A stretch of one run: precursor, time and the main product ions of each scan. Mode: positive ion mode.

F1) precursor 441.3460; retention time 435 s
# m/z;I(rel)
121.1021;100
95.0857;97
229.1970;88
109.1018;78
177.1645;76
161.1316;72
149.1341;68
163.1500;68
189.1677;66
423.3577;64

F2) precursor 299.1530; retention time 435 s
# m/z;I(rel)
284.2504;100
110.1051;92
243.1540;89
282.2283;87
255.1974;85
133.1114;83
230.1652;83
253.1834;81
281.2127;81
282.2193;81

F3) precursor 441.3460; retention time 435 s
# m/z;I(rel)
203.1802;100
423.3642;99
95.0859;81
161.1346;69
229.1966;68
135.1170;59
163.1496;58
175.1497;51
177.1643;48
123.1187;47

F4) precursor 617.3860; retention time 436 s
# m/z;I(rel)
617.3887;100
423.3579;81
423.3749;79
599.4066;62
189.1659;61
229.1945;59
149.1321;52
173.1368;52
147.1154;45
405.3497;43

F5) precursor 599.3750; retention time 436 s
# m/z;I(rel)
187.1486;100
423.3695;100
203.1824;99
405.3597;93
405.3424;62
215.1836;62
581.3864;61
161.1355;60
175.1543;51
201.1653;49

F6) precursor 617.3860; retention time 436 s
# m/z;I(rel)
423.3730;100
600.4127;80
491.2368;76
423.3537;73
149.1344;68
177.1653;64
599.4015;58
159.1227;56
217.1951;53
405.3451;52

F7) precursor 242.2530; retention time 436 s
# m/z;I(rel)
71.0868;100
226.0877;57
130.1586;30
57.0723;25
185.1266;22
211.0680;21
211.0608;18
211.0460;18
117.0659;17
225.1033;16

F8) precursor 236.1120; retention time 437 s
# m/z;I(rel)
221.1207;100
222.1243;13
220.1137;10
208.1168;6
208.1089;3
191.1009;3
206.0964;2
103.0583;2
218.1070;2
234.1294;2

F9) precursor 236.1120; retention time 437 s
# m/z;I(rel)
221.1192;100
220.1144;5
234.1308;4
107.0871;4
222.1282;4
206.0987;3
91.0580;3
208.1100;2
149.0433;2
134.1048;1

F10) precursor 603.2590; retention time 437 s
# m/z;I(rel)
567.2951;100
114.0960;88
557.2762;88
235.1407;77
383.6569;69
315.1981;68
371.2078;66
444.2685;66
325.2831;65
366.2655;65

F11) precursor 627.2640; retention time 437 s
# m/z;I(rel)
279.1338;100
349.1545;34
259.1078;29
243.1127;18
396.1915;17
176.1068;15
146.0600;15
280.1372;13
379.1649;11
367.1646;11

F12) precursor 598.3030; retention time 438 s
# m/z;I(rel)
379.1687;100
70.0649;25
176.1148;24
133.0850;16
396.1994;15
282.1103;13
396.1859;13
321.1726;13
282.1282;12
261.1543;10

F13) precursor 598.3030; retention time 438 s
# m/z;I(rel)
379.1647;100
379.1781;80
282.1175;53
70.0632;43
396.1894;35
70.0683;31
549.8282;21
300.1367;19
144.0812;18
321.1616;18

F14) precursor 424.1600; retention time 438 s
# m/z;I(rel)
146.0611;100
279.1379;62
118.0657;32
70.0644;31
259.1141;22
119.0778;20
231.1136;17
215.1219;12
119.0692;9
135.1131;8

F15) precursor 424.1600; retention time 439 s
# m/z;I(rel)
146.0610;100
279.1421;50
70.0682;33
279.1293;29
118.0655;28
168.0752;14
224.1156;12
259.1090;11
243.1921;9
119.0825;8

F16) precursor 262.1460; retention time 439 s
# m/z;I(rel)
247.1229;100
246.1310;56
246.1101;54
203.1266;38
247.1378;20
191.0777;18
180.9214;17
91.0626;14
146.0739;14
117.0793;13

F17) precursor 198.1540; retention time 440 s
# m/z;I(rel)
116.1075;100
117.1115;11
88.0741;11
154.0710;8
83.0898;6
86.0628;6
74.0573;6
71.0866;5
196.1082;5
157.0781;5

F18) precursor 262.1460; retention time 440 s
# m/z;I(rel)
262.1435;100
247.1234;72
246.1120;62
246.1312;37
186.1016;21
202.1311;21
206.0803;20
249.1784;17
121.1045;13
207.0876;11

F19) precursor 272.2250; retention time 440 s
# m/z;I(rel)
104.0718;100
58.0662;37
244.0938;13
132.0834;9
58.0705;8
121.0910;7
200.1365;6
187.1266;5
242.1843;5
257.2125;5

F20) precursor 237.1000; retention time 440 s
# m/z;I(rel)
163.0576;100
149.0424;97
175.0565;65
150.0489;61
171.1183;53
157.1004;43
186.1414;30
190.0826;23
148.0352;19
161.0420;14

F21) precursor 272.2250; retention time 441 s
# m/z;I(rel)
104.0699;100
58.0657;35
104.0783;16
71.0859;11
133.0985;8
102.0551;8
148.1015;7
135.0795;7
160.1202;7
91.0564;6

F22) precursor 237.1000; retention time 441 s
# m/z;I(rel)
149.0427;100
163.0576;89
175.0580;62
171.1147;58
150.0481;41
148.0344;37
157.0994;36
190.0815;28
142.0758;15
176.0626;13

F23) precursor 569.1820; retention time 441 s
# m/z;I(rel)
207.0661;100
265.1046;65
345.1378;43
149.0221;30
305.1022;26
265.1172;24
149.0304;20
363.1477;15
247.0713;13
345.1228;12

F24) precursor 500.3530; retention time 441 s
# m/z;I(rel)
117.0908;100
337.0767;41
152.1062;24
252.2006;20
231.1206;20
175.1325;19
59.0518;17
138.0894;16
189.0602;12
245.1186;11

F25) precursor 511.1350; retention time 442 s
# m/z;I(rel)
265.1083;100
207.0675;15
266.1108;12
453.1242;10
149.0309;6
189.0592;4
312.6740;4
229.0485;4
345.1514;4
303.1595;3

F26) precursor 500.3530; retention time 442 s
# m/z;I(rel)
117.0905;100
117.0991;44
59.0494;30
175.1412;25
265.1220;25
152.1123;18
353.2992;16
81.0731;16
115.0771;15
175.1281;15

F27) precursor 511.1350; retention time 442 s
# m/z;I(rel)
265.1075;100
207.0662;21
266.1119;11
229.0517;6
189.0520;4
287.0914;3
149.0252;3
453.1029;3
453.1202;3

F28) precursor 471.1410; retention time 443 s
# m/z;I(rel)
297.0397;100
149.0240;84
189.0551;76
355.0819;73
207.0657;65
356.0891;12
247.0938;9
339.0862;9
298.0440;8
265.1048;6

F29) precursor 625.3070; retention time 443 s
# m/z;I(rel)
247.1084;100
146.0608;63
428.1819;29
282.1162;13
198.1520;12
428.2017;9
383.1604;9
248.1100;8
120.0841;8
283.1276;7

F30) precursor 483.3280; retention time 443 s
# m/z;I(rel)
117.0908;100
456.2499;63
374.1552;61
109.1015;58
59.0488;54
328.6603;48
444.2869;44
207.0696;43
115.0727;41
330.2612;37

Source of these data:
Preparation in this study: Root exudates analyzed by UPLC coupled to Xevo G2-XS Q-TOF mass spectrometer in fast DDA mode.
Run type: pooled QC
Data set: CoverCrop RootExudates LCMS/MS DDA
